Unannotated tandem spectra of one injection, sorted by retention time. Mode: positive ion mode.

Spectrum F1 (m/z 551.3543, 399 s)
136.0533(7%); 138.8710(7%); 161.0168(7%); 184.1171(7%);
282.1261(7%); 360.7541(7%); 455.9402(9%); 465.2448(8%);
493.2926(7%); 533.3396(8%); 548.3474(7%); 549.3065(9%);
549.3557(13%); 551.3521(100%)

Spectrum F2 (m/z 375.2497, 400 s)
85.1020(15%); 99.1261(15%); 127.0777(14%); 179.0331(16%);
249.1185(13%); 283.2558(15%); 285.1493(14%); 304.1602(13%);
314.1740(15%); 337.1512(18%); 359.1437(18%); 373.2697(20%);
373.3061(13%); 375.2471(100%)

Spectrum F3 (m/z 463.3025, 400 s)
123.0760(19%); 159.9590(12%); 210.1145(14%); 231.1105(14%);
242.9817(12%); 276.1577(13%); 285.2465(14%); 325.6651(13%);
365.7208(14%); 415.1711(12%); 457.8110(18%); 460.7637(16%);
461.2908(21%); 463.2984(100%)

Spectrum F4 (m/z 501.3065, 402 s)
97.0627(35%); 133.0840(55%); 188.1143(43%); 242.0003(38%);
242.0715(36%); 415.1854(53%); 415.2460(39%); 416.1992(37%);
421.3509(100%); 422.3499(46%); 433.1915(53%); 439.2173(49%);
485.3438(41%); 499.3695(40%)

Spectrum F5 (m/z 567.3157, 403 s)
131.0863(7%); 249.1588(6%); 263.1662(6%); 315.2131(6%);
323.8522(7%); 394.1882(7%); 426.2388(6%); 446.7710(8%);
487.3562(100%); 488.2207(6%); 488.3580(24%); 489.3672(13%);
526.3381(5%); 565.3668(7%)

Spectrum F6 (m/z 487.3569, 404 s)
103.0486(100%); 108.0719(51%); 125.0910(57%); 133.0878(49%);
164.1495(49%); 187.0188(82%); 193.1396(59%); 310.7126(52%);
314.1983(50%); 319.1863(74%); 345.2148(48%); 429.1943(47%);
442.2362(54%); 484.9889(51%)

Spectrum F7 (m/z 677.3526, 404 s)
135.0836(6%); 149.0978(5%); 207.1401(5%); 251.1626(5%);
325.2683(6%); 337.2791(5%); 557.4056(14%); 558.3990(7%);
573.4139(6%); 577.4123(4%); 597.4677(14%); 675.4293(6%);
675.5148(5%); 677.3526(100%)

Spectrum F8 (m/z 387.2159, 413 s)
106.0536(22%); 123.1161(21%); 124.0796(20%); 148.9866(100%);
149.1369(29%); 173.1276(21%); 175.0107(21%); 192.1001(21%);
243.1900(23%); 267.0804(21%); 305.2991(20%); 376.2317(20%);
385.2903(25%); 387.2119(52%)

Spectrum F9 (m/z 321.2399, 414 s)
89.0249(28%); 100.0746(18%); 123.1094(25%); 147.1239(18%);
189.1797(24%); 201.0941(24%); 218.1140(26%); 225.0767(18%);
261.2133(20%); 294.9337(20%); 305.1914(21%); 319.1803(18%);
319.2194(19%); 321.2425(100%)

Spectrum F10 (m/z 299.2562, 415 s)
85.1039(48%); 95.0826(48%); 109.0966(49%); 123.1115(77%);
133.1011(54%); 149.0688(59%); 149.1297(62%); 157.1159(53%);
163.0743(49%); 235.2331(54%); 245.2263(100%); 263.2459(45%);
281.2357(59%); 283.2617(70%)

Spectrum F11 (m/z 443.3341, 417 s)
127.1629(8%); 168.0335(7%); 189.0345(7%); 199.0831(6%);
310.2786(8%); 313.2023(8%); 315.0971(8%); 325.3026(9%);
347.3104(10%); 409.2970(6%); 421.1983(9%); 425.3123(7%);
441.2868(7%); 443.3349(100%)

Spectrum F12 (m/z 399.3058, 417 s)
142.9462(8%); 183.1366(6%); 213.1640(6%); 244.2167(6%);
254.1321(7%); 299.1643(8%); 323.1625(6%); 339.2603(10%);
340.2059(7%); 355.2177(6%); 368.3565(7%); 377.2229(8%);
377.2650(7%); 399.3064(100%)

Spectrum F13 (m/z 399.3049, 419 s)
107.0670(13%); 115.9638(11%); 127.1516(12%); 213.1046(13%);
263.0439(14%); 299.1553(12%); 311.2953(17%); 339.2567(13%);
356.2336(14%); 357.2173(13%); 368.1808(12%); 397.1957(19%);
397.2670(22%); 399.3067(100%)

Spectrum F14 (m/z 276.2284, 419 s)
117.0689(7%); 135.1227(5%); 175.1418(7%); 204.9769(11%);
213.1046(6%); 233.1246(6%); 235.0864(6%); 235.1504(5%);
237.0931(4%); 253.1062(5%); 259.0868(5%); 259.2052(6%);
274.6930(7%); 276.2299(100%)

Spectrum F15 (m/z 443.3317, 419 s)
111.1177(10%); 136.9172(9%); 137.0893(10%); 151.1484(13%);
221.2217(10%); 365.1546(10%); 397.1888(10%); 409.2927(10%);
415.2111(10%); 427.3931(10%); 441.2466(14%); 441.2838(11%);
441.3529(10%); 443.3368(100%)

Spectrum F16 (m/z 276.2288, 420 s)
125.0801(90%); 135.1182(79%); 155.1411(81%); 158.9901(60%);
159.1230(68%); 175.1051(100%); 181.1353(60%); 218.0402(75%);
219.1364(81%); 233.1247(54%); 247.9526(62%); 252.1364(86%);
257.1580(82%); 257.2568(57%)

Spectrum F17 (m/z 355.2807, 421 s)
83.0895(65%); 86.1007(71%); 95.0871(62%); 97.0628(57%);
99.1182(64%); 103.0533(63%); 153.1051(60%); 183.1071(61%);
236.7843(55%); 239.1701(55%); 245.2292(100%); 313.2968(68%);
314.2932(69%); 331.3024(73%)

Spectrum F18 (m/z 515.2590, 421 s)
81.0354(3%); 186.1212(4%); 213.1684(3%); 235.1839(3%);
239.1451(5%); 243.1491(4%); 409.1878(5%); 411.3095(3%);
427.2082(4%); 435.3554(5%); 437.3714(5%); 463.2743(3%);
513.3572(10%); 515.2620(100%)

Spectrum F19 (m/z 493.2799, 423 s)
133.0696(4%); 140.9993(4%); 143.1080(5%); 174.0677(4%);
237.1149(4%); 239.1426(5%); 413.3236(100%); 413.3993(5%);
414.3259(31%); 415.3271(6%); 416.3210(5%); 455.3253(5%);
491.3005(6%); 491.3417(10%)

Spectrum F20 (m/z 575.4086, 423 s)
85.1021(18%); 96.0842(20%); 102.0629(20%); 123.0425(19%);
125.0957(18%); 187.1371(20%); 283.2610(21%); 495.3722(18%);
515.2746(27%); 571.3548(20%); 572.1154(21%); 573.3419(18%);
573.4925(20%); 575.4150(100%)

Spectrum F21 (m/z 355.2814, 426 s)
97.1001(10%); 99.0607(9%); 118.0865(9%); 132.0991(10%);
152.0641(10%); 244.2108(9%); 245.2280(10%); 246.2264(11%);
263.2349(15%); 313.2916(28%); 326.1430(9%); 331.3011(25%);
332.3136(13%); 355.2794(100%)

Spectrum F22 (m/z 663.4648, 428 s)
193.0929(24%); 283.2730(36%); 294.2064(25%); 320.2638(24%);
367.2392(36%); 429.2983(35%); 584.4774(29%); 585.3643(29%);
603.3048(39%); 660.3813(34%); 661.3763(40%); 661.4295(32%);
661.5107(35%); 663.4644(100%)

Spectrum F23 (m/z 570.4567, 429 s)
123.1160(33%); 177.1130(22%); 243.1371(18%); 271.2545(15%);
283.2644(18%); 303.1075(19%); 311.2941(75%); 368.3507(94%);
369.3580(59%); 461.7617(16%); 553.4401(39%); 568.4597(78%);
568.5549(22%); 570.4567(100%)

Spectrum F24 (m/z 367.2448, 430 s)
85.0417(6%); 109.0968(6%); 153.0908(5%); 173.0153(10%);
174.8400(7%); 176.9861(6%); 237.1092(8%); 249.0845(5%);
255.1701(6%); 283.3236(6%); 305.0493(5%); 365.1558(6%);
365.2720(9%); 367.2440(100%)

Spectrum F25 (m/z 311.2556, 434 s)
83.0535(87%); 83.0898(100%); 139.0754(96%); 149.1322(79%);
159.9420(76%); 162.1089(90%); 191.0960(83%); 195.1041(100%);
209.1901(76%); 218.0907(85%); 240.2449(80%); 247.1589(76%);
253.1040(82%); 269.2389(96%)

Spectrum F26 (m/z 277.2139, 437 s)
88.8843(9%); 99.0452(27%); 116.9874(30%); 153.0242(30%);
167.1048(13%); 184.0096(12%); 199.1144(20%); 202.0904(25%);
255.1254(11%); 255.1477(23%); 270.1494(24%); 277.2105(100%)

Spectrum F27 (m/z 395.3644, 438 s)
81.0699(18%); 107.0707(36%); 119.0822(18%); 133.1074(20%);
138.0572(20%); 144.0680(18%); 145.0992(39%); 157.1010(19%);
199.1436(23%); 215.1791(18%); 241.1953(20%); 311.1848(35%);
315.2359(18%); 395.3679(100%)

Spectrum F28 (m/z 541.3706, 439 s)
89.0623(19%); 116.8863(13%); 157.0985(23%); 175.1321(29%);
215.1499(12%); 273.1873(12%); 283.3030(12%); 349.2610(12%);
389.2572(16%); 507.4978(13%); 523.4135(19%); 539.3463(12%);
539.3805(17%); 541.3713(100%)

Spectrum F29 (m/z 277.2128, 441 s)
96.0529(39%); 117.0969(37%); 135.0743(24%); 135.1136(43%);
151.0557(37%); 166.0876(55%); 205.1023(34%); 207.1429(20%);
231.1168(31%); 243.2175(34%); 257.1516(32%); 258.1727(35%);
273.1300(26%); 277.2090(100%)

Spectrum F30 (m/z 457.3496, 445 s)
81.0332(8%); 98.1038(7%); 109.0697(10%); 135.1208(8%);
155.1761(9%); 167.1511(9%); 313.2650(9%); 314.2593(9%);
339.2203(7%); 361.3289(17%); 419.3935(7%); 455.3363(12%);
455.3787(7%); 457.3524(100%)

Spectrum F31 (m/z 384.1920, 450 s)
117.0903(84%); 164.0629(100%); 217.1309(88%); 222.7529(89%);
277.2092(80%); 293.2419(89%); 338.3894(84%); 340.2900(96%);
340.3230(84%); 341.3285(76%); 354.2813(81%); 363.2387(81%);
363.2747(80%); 367.3039(84%)

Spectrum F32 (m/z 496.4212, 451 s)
112.0903(21%); 133.0863(39%); 157.0986(20%); 221.1404(17%);
239.1182(20%); 261.1104(17%); 272.1166(18%); 283.1801(19%);
479.3939(53%); 480.3942(23%); 486.3441(17%); 493.3151(17%);
494.4507(19%); 496.4147(100%)

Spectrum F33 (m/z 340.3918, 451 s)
135.1161(5%); 180.1604(4%); 199.1116(5%); 209.0790(4%);
209.1279(4%); 209.1767(5%); 218.9338(4%); 239.0690(4%);
282.2970(4%); 283.2631(5%); 283.6915(4%); 284.2845(4%);
311.1833(4%); 340.3911(100%)

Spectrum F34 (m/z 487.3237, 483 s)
111.0827(14%); 155.0943(17%); 188.1128(17%); 199.1256(17%);
210.1122(15%); 215.1530(14%); 330.2523(15%); 339.3198(13%);
351.1872(19%); 357.7668(14%); 468.7856(15%); 477.3301(17%);
485.3766(100%); 487.3297(30%)

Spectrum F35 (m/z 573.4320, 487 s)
108.0879(6%); 144.0800(6%); 177.1036(11%); 221.1323(6%);
237.2253(6%); 347.2717(6%); 552.4931(7%); 554.5131(6%);
559.4862(6%); 570.8090(8%); 570.8613(6%); 571.3944(6%);
571.4327(6%); 573.4307(100%)

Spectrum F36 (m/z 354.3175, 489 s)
83.0895(26%); 99.0667(49%); 117.0732(29%); 193.2033(27%);
287.2612(28%); 303.2767(30%); 313.2929(34%); 331.3023(100%);
331.3409(30%); 332.3105(42%); 332.3683(30%); 352.2527(29%);
352.7379(26%); 354.3154(44%)

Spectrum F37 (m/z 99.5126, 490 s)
82.9427(41%); 88.0046(100%); 97.0060(46%); 98.0062(33%)

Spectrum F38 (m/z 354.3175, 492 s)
85.1037(29%); 90.0460(28%); 97.0079(24%); 97.0989(23%);
99.0575(26%); 121.0985(26%); 149.1364(29%); 226.2017(26%);
278.1664(24%); 313.2903(45%); 314.2829(32%); 331.3012(100%);
332.3057(32%); 354.3165(81%)

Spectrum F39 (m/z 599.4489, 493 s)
95.0948(6%); 116.0859(7%); 213.1308(8%); 227.1627(8%);
250.2491(8%); 365.2687(6%); 401.7829(6%); 459.2783(6%);
546.4912(6%); 565.5198(6%); 582.4982(10%); 587.5469(7%);
597.4227(6%); 599.4507(100%)

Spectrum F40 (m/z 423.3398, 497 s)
81.0654(7%); 122.0946(9%); 161.1252(8%); 188.9991(7%);
205.1794(9%); 259.2376(8%); 271.1270(9%); 289.2495(9%);
326.3404(9%); 355.1206(8%); 383.3362(7%); 407.3733(10%);
421.3160(8%); 423.3435(100%)

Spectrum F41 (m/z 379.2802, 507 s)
133.1088(11%); 149.1345(13%); 176.9675(19%); 203.1799(15%);
218.0319(13%); 283.7285(14%); 302.1224(14%); 305.8726(12%);
313.1891(12%); 328.3010(14%); 337.1119(14%); 355.8408(12%);
377.3465(12%); 379.2813(100%)

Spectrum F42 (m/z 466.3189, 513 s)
144.0753(36%); 178.9937(25%); 183.0026(27%); 193.1210(27%);
199.0920(30%); 218.9928(25%); 243.1560(27%); 307.1778(24%);
329.1841(26%); 354.8028(25%); 455.8253(25%); 463.3574(41%);
464.3622(36%); 466.3160(100%)

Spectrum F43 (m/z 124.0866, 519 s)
94.9555(6%); 124.0864(100%)

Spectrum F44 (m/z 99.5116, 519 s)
85.8096(25%); 97.0081(26%); 99.5117(100%)

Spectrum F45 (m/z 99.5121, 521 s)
88.0000(49%); 97.0120(52%); 98.0053(51%); 99.5119(100%)

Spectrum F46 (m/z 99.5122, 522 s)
79.0097(16%); 85.9625(76%); 88.0037(100%); 89.0005(85%);
97.0101(85%)

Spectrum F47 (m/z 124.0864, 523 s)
102.8679(10%); 124.0866(100%)

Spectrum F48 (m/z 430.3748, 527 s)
90.9882(41%); 95.0835(36%); 100.0767(41%); 109.1060(47%);
135.1173(50%); 175.1122(37%); 201.1506(36%); 226.1668(36%);
245.1441(40%); 319.2232(37%); 325.0388(36%); 413.3746(37%);
428.3615(60%); 430.3767(100%)

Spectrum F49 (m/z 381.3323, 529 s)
96.9237(19%); 103.9714(17%); 153.1640(21%); 158.9548(18%);
159.9640(19%); 162.9090(18%); 165.1698(15%); 189.0015(14%);
194.2075(21%); 315.0235(15%); 340.3486(17%); 342.1700(18%);
367.0981(14%); 381.3282(100%)

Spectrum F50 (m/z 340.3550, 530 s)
94.0798(67%); 105.0322(52%); 111.1197(50%); 121.0981(46%);
169.0708(49%); 191.0182(53%); 193.1866(47%); 216.9171(62%);
226.0912(50%); 240.0899(48%); 284.2970(53%); 338.3405(90%);
338.3820(55%); 340.3524(100%)

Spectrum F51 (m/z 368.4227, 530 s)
124.9865(7%); 132.9272(6%); 179.0676(7%); 202.8705(6%);
207.2085(6%); 209.9934(5%); 256.1863(7%); 257.0302(5%);
278.0769(5%); 324.3175(5%); 351.2346(8%); 353.3278(6%);
366.1379(10%); 368.4234(100%)

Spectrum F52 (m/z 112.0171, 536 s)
85.9292(63%); 92.9437(45%); 97.0099(67%); 98.0070(27%);
100.0137(81%); 100.9552(55%); 101.0112(73%); 106.0124(96%);
107.0177(28%); 109.0196(100%); 110.0182(98%)

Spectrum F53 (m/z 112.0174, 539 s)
88.0018(29%); 89.9991(26%); 97.0062(58%); 97.9482(25%);
98.0073(27%); 100.0137(61%); 100.9535(23%); 101.0111(50%);
106.0149(30%); 107.0097(25%); 108.8754(27%); 109.0197(100%);
110.0145(32%); 112.0187(28%)

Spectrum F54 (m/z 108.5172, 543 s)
107.9660(100%)

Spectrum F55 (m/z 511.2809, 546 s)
95.0852(8%); 111.0906(8%); 142.9383(100%); 144.9310(18%);
175.1353(10%); 270.3223(9%); 353.9228(8%); 367.2207(8%);
381.8029(8%); 491.4510(11%); 508.5819(10%); 509.2187(8%);
509.3973(9%); 511.2794(23%)

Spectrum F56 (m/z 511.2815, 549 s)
133.1013(12%); 142.9372(100%); 142.9659(13%); 153.1269(10%);
160.9433(11%); 164.9424(11%); 185.1135(10%); 191.1884(11%);
232.1964(10%); 313.2263(10%); 322.7618(13%); 454.3828(12%);
489.8200(12%); 511.2771(13%)

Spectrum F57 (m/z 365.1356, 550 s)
97.1038(26%); 137.0566(26%); 163.1474(23%); 179.0567(26%);
198.9706(29%); 198.9930(24%); 284.8132(24%); 295.0871(27%);
296.8565(33%); 313.1982(29%); 332.2300(35%); 347.2889(25%);
362.6854(30%); 365.1312(100%)

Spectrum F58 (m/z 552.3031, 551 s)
95.0521(10%); 108.0834(10%); 121.0860(10%); 133.9720(10%);
142.9365(100%); 144.9318(10%); 160.9447(16%); 175.1337(11%);
248.2371(11%); 511.2815(33%); 512.2803(16%); 513.2781(15%);
529.3021(10%); 550.6273(16%)

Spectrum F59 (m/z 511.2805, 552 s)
87.9104(16%); 142.9387(100%); 143.9366(15%); 215.1585(16%);
254.2514(27%); 282.2803(29%); 313.1532(16%); 443.3161(19%);
469.3224(55%); 470.3331(18%); 472.3252(17%); 508.2724(19%);
508.4517(17%); 511.2855(18%)

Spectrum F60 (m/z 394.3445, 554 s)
123.1513(12%); 158.9628(12%); 169.0428(15%); 173.1092(11%);
213.1543(13%); 226.9594(14%); 253.1795(11%); 270.0709(13%);
281.1657(11%); 322.7271(15%); 323.2582(21%); 329.1765(13%);
392.3836(11%); 394.3466(100%)

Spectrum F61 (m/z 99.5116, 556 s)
98.0090(98%); 99.5124(100%)

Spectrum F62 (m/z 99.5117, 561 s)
80.9400(30%); 97.0099(25%); 99.5128(100%)

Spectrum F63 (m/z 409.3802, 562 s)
95.0865(12%); 109.0979(12%); 123.1191(14%); 133.0993(14%);
145.1029(14%); 149.1307(12%); 163.1459(20%); 175.1510(13%);
177.1675(11%); 203.1744(16%); 217.1922(15%); 327.2966(13%);
353.3224(12%); 409.3766(100%)

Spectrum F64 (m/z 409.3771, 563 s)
95.0850(54%); 107.9701(42%); 123.1183(40%); 133.1005(83%);
147.1119(42%); 149.1344(68%); 202.1667(42%); 203.1807(67%);
214.1715(41%); 214.2064(40%); 259.2378(42%); 287.2787(49%);
305.8064(40%); 327.3111(100%)

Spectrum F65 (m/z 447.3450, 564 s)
85.1040(21%); 132.9803(16%); 133.8965(15%); 149.0222(100%);
150.0270(19%); 150.9705(17%); 167.0299(57%); 197.1613(18%);
226.9595(17%); 228.0449(17%); 273.0356(15%); 298.1583(21%);
315.0844(15%); 329.1370(18%)

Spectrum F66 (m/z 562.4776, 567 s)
80.9616(35%); 107.0117(36%); 161.0952(40%); 197.1137(37%);
208.1028(44%); 267.1874(36%); 268.9613(32%); 432.3357(40%);
525.3914(36%); 559.1240(41%); 559.4081(60%); 560.3186(36%);
560.4012(48%); 562.4727(100%)

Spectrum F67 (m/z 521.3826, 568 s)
174.9081(7%); 216.9236(19%); 226.9610(7%); 245.1407(7%);
324.9201(8%); 327.2552(12%); 355.2897(18%); 356.2894(7%);
377.2658(9%); 395.7341(7%); 506.1645(7%); 519.3835(7%);
519.4294(14%); 521.3833(100%)

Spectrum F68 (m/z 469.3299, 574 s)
87.9755(20%); 111.0903(20%); 116.0536(27%); 229.1653(28%);
234.0784(20%); 242.2818(26%); 354.0044(22%); 381.7956(21%);
433.2112(20%); 454.2730(22%); 466.5312(80%); 467.4043(65%);
467.5313(57%); 469.3363(100%)

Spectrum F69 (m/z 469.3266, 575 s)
98.9203(8%); 101.0631(7%); 104.9710(7%); 133.0877(7%);
158.9699(7%); 225.1924(7%); 267.0991(7%); 357.8787(8%);
368.0205(8%); 395.7884(7%); 466.5284(14%); 467.4108(100%);
467.5378(10%); 469.3287(16%)

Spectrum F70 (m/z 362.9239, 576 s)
90.9777(42%); 91.9784(25%); 158.9602(52%); 179.0888(19%);
216.9288(20%); 226.9519(100%); 227.9509(27%); 231.9392(26%);
241.0858(39%); 273.0053(18%); 276.9841(29%); 317.1617(22%);
342.8249(21%); 361.2111(18%)

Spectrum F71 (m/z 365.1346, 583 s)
149.0251(37%); 158.9653(44%); 205.0684(46%); 214.9925(43%);
226.9523(73%); 227.9797(36%); 262.8639(52%); 265.0342(42%);
295.0939(33%); 346.1685(34%); 347.2975(33%); 349.1857(35%);
350.3233(33%); 365.1322(100%)

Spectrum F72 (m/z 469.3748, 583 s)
99.0768(21%); 168.0388(26%); 177.0441(36%); 180.9937(26%);
201.0601(20%); 288.1687(26%); 307.1077(22%); 324.3076(30%);
399.1739(22%); 453.3341(25%); 466.5268(43%); 467.4126(45%);
467.5333(100%); 469.3782(97%)

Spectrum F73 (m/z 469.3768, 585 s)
126.0939(48%); 172.1157(85%); 183.9988(48%); 234.0183(43%);
287.1689(47%); 293.1406(65%); 298.3265(51%); 324.1645(59%);
357.7969(41%); 384.0685(46%); 409.2293(46%); 451.3429(41%);
466.5349(100%); 467.5427(51%)

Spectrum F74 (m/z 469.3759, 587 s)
104.9734(58%); 172.1169(79%); 217.0730(53%); 286.0332(65%);
294.2410(71%); 298.8590(52%); 318.7826(62%); 334.0164(86%);
348.0909(71%); 367.1983(64%); 451.3599(57%); 466.5376(99%);
467.2933(58%); 467.4000(100%)

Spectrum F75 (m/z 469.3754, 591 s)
134.0940(36%); 137.0613(30%); 147.0149(24%); 171.8060(27%);
172.1162(31%); 200.0742(28%); 226.9497(40%); 282.8575(24%);
365.1201(23%); 421.3402(31%); 466.5384(90%); 467.4013(31%);
467.5313(35%); 469.3770(100%)

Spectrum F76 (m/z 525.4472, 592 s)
153.1838(1%); 200.0266(2%); 264.2641(1%); 308.6699(2%);
336.2501(1%); 356.0311(1%); 410.7419(2%); 522.2602(1%);
522.5902(3%); 523.1373(2%); 523.2253(1%); 523.4401(2%);
523.5998(4%); 525.4468(100%)

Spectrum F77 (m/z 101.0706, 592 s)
98.0071(39%); 101.0723(100%)

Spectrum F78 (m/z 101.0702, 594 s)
101.0717(100%); 101.1112(10%); 101.1632(13%); 101.3752(17%);
101.4833(17%)

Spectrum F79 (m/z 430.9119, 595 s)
90.9753(20%); 99.1201(15%); 158.9621(38%); 177.0357(15%);
190.0167(13%); 193.0844(14%); 226.9493(100%); 227.9422(10%);
256.9696(10%); 311.2998(14%); 362.9231(17%); 366.1313(11%);
385.9045(13%); 429.3168(19%)

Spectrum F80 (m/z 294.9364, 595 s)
90.9758(66%); 158.9637(100%); 160.9788(14%); 163.0384(14%);
216.1390(12%); 226.9510(72%); 227.1535(13%); 238.0889(19%);
249.9628(13%); 253.1472(12%); 254.2459(16%); 257.0079(15%);
293.1602(15%); 293.2487(9%)

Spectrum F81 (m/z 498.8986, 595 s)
90.9791(23%); 158.9625(57%); 177.0066(11%); 226.9497(100%);
229.9635(10%); 317.1971(12%); 362.9254(21%); 363.0038(13%);
363.9192(11%); 384.8860(10%); 413.3080(10%); 452.7110(11%);
495.5571(11%); 497.2578(10%)

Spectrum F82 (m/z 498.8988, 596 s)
90.9723(10%); 158.9640(40%); 211.0662(13%); 226.9482(100%);
271.1458(10%); 294.9373(11%); 300.8939(11%); 326.7705(9%);
330.3016(9%); 362.9241(34%); 385.9510(11%); 430.9020(16%);
455.2477(10%); 496.4199(11%)

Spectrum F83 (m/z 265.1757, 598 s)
97.0961(33%); 163.9664(34%); 166.0962(43%); 171.1139(36%);
175.0157(39%); 205.0795(32%); 206.1389(64%); 207.1221(100%);
207.1515(36%); 207.9706(40%); 210.9281(34%); 242.9075(34%);
252.9104(39%); 260.9301(39%)

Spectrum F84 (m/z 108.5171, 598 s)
86.0075(30%); 87.0040(49%); 96.0120(66%); 97.0099(29%);
98.0133(100%); 99.0272(9%); 99.1202(12%); 103.9492(10%)

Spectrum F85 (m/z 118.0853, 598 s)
75.0598(10%); 76.9340(11%); 85.9421(9%); 94.9379(12%);
97.0158(11%); 98.9639(10%); 99.9467(9%); 99.9693(11%);
107.0177(12%); 108.9595(6%); 118.0866(100%)

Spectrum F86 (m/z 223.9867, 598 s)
84.9664(30%); 98.9797(32%); 105.0343(36%); 117.9786(33%);
129.8762(29%); 143.9591(88%); 159.9415(33%); 159.9686(36%);
161.9667(67%); 179.9833(30%); 182.9637(65%); 200.9699(100%);
201.9690(33%); 204.9400(31%)

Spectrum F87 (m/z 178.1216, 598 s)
89.0735(35%); 96.9219(29%); 96.9610(42%); 117.9330(30%);
119.0496(33%); 137.0848(39%); 143.9891(31%); 145.9517(33%);
147.0176(40%); 147.9446(33%); 159.9599(35%); 161.9667(30%);
175.1051(32%); 178.1204(100%)

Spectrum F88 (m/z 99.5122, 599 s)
78.0003(31%); 79.0166(28%); 85.9808(12%); 87.0042(78%);
87.0458(14%); 88.0038(51%); 88.0233(36%); 89.0061(15%);
91.0069(12%); 91.0220(12%); 96.0105(31%); 97.0097(100%);
97.0276(39%); 98.0075(65%)

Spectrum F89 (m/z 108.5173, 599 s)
77.0028(21%); 81.9353(20%); 86.0066(24%); 87.0035(53%);
90.9500(14%); 96.0088(45%); 97.0145(33%); 98.0127(100%);
99.0252(8%); 100.0108(19%); 100.0366(9%); 100.0824(8%);
105.0099(24%)

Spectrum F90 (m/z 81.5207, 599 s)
76.5169(15%); 79.0174(100%); 79.5192(29%)

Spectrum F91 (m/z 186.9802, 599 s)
90.9473(53%); 97.9914(48%); 118.9846(47%); 119.9760(100%);
126.9679(47%); 128.9626(53%); 142.9937(70%); 145.0016(49%);
145.9315(56%); 146.9705(76%); 162.9700(89%); 163.9375(92%);
163.9654(78%); 181.9471(93%)

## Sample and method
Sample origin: Homo sapiens
Acquired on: maXis
Method: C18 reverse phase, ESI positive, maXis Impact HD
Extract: ethanol-water (1:1)
Material: skin swab, thumb
Clinical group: healthy
Dataset: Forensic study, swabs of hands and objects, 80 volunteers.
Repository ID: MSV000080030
